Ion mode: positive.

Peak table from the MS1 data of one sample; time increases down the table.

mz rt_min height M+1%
383.406 6.55 5.3e3 -
541.335 6.55 5.2e3 -
289.658 6.55 8.6e3 -
407.283 6.55 5.8e3 -
411.092 6.56 1.4e4 34
301.138 6.56 4.9e3 -
412.090 6.56 4.5e3 -
355.071 6.56 4.6e3 -
97.991 6.57 2.1e4 -
81.521 6.57 2.1e4 -
61.008 6.57 6.8e3 -
427.304 6.57 5.5e3 -
326.377 6.57 8.7e3 23
621.297 6.57 6.0e3 -
491.283 6.58 1.4e4 49
637.264 6.58 6.3e3 -
252.643 6.59 1.8e4 -
562.245 6.59 7.7e3 -
491.781 6.59 6.2e3 -
512.307 6.59 1.3e4 55
293.610 6.59 7.6e3 -
440.408 6.59 7.1e3 37
448.319 6.59 7.0e3 -
461.230 6.60 1.4e4 -
358.367 6.61 3.3e4 21
414.357 6.61 2.4e4 25
808.577 6.61 4.3e3 44
782.564 6.61 1.5e4 -
446.301 6.61 1.3e4 20
504.283 6.61 1.1e4 -
565.255 6.61 1.1e4 25
501.230 6.61 8.3e3 -
465.929 6.61 7.4e3 -
502.767 6.61 7.3e3 26
632.218 6.61 4.8e3 -
292.300 6.62 3.5e4 -
243.647 6.62 2.3e4 -
443.249 6.62 2.1e4 -
482.233 6.62 2.1e4 -
441.206 6.62 1.6e4 21
270.605 6.62 1.5e4 -
965.562 6.62 1.3e4 53
310.310 6.62 1.3e4 22
520.233 6.62 1.2e4 46
244.146 6.62 9.5e3 -
465.921 6.62 7.8e3 -
505.315 6.62 5.5e3 60
725.553 6.62 5.3e3 46
273.663 6.62 2.2e4 27
390.276 6.62 6.7e3 -
365.304 6.62 6.7e3 -
502.760 6.63 6.2e3 -
586.325 6.63 1.0e4 -
780.529 6.63 8.1e3 -
274.165 6.63 6.2e3 -
525.818 6.63 5.5e3 58
368.352 6.64 3.5e4 38
485.279 6.64 1.1e4 -
548.609 6.64 1.1e4 -
655.327 6.64 6.1e3 37
468.529 6.64 1.0e4 -
285.677 6.64 5.3e3 -
450.295 6.65 2.2e4 17
253.633 6.65 2.2e4 22
463.212 6.65 9.6e3 -
632.322 6.65 7.4e3 -
546.280 6.65 6.2e3 -
490.286 6.65 2.0e4 -
736.482 6.66 7.5e3 41
766.525 6.67 4.7e3 37
360.361 6.68 1.4e4 25
594.306 6.68 6.6e3 29
255.945 6.68 5.5e3 -
280.157 6.69 4.9e3 -
150.099 6.70 7.7e3 -
692.456 6.70 7.6e3 -
722.500 6.70 6.9e3 41
234.040 6.70 4.5e3 -
349.295 6.70 2.8e4 -
394.352 6.70 1.2e4 25
151.096 6.70 1.1e4 -
345.195 6.70 8.9e3 20
542.441 6.70 5.5e3 31
343.222 6.71 7.8e3 -
273.663 6.71 6.4e3 -
389.219 6.71 5.1e3 -
228.233 6.72 3.4e4 15
426.357 6.72 6.9e3 -
678.476 6.72 7.7e3 38
506.326 6.73 3.8e4 -
243.647 6.73 9.6e3 -
780.548 6.73 5.2e3 -
648.431 6.73 7.0e3 35
490.262 6.73 5.3e3 -
634.455 6.74 9.8e3 37
634.448 6.74 1.0e4 36
474.293 6.74 8.8e3 -
604.410 6.76 5.7e3 -
537.345 6.77 1.1e4 43
590.424 6.77 1.0e4 37
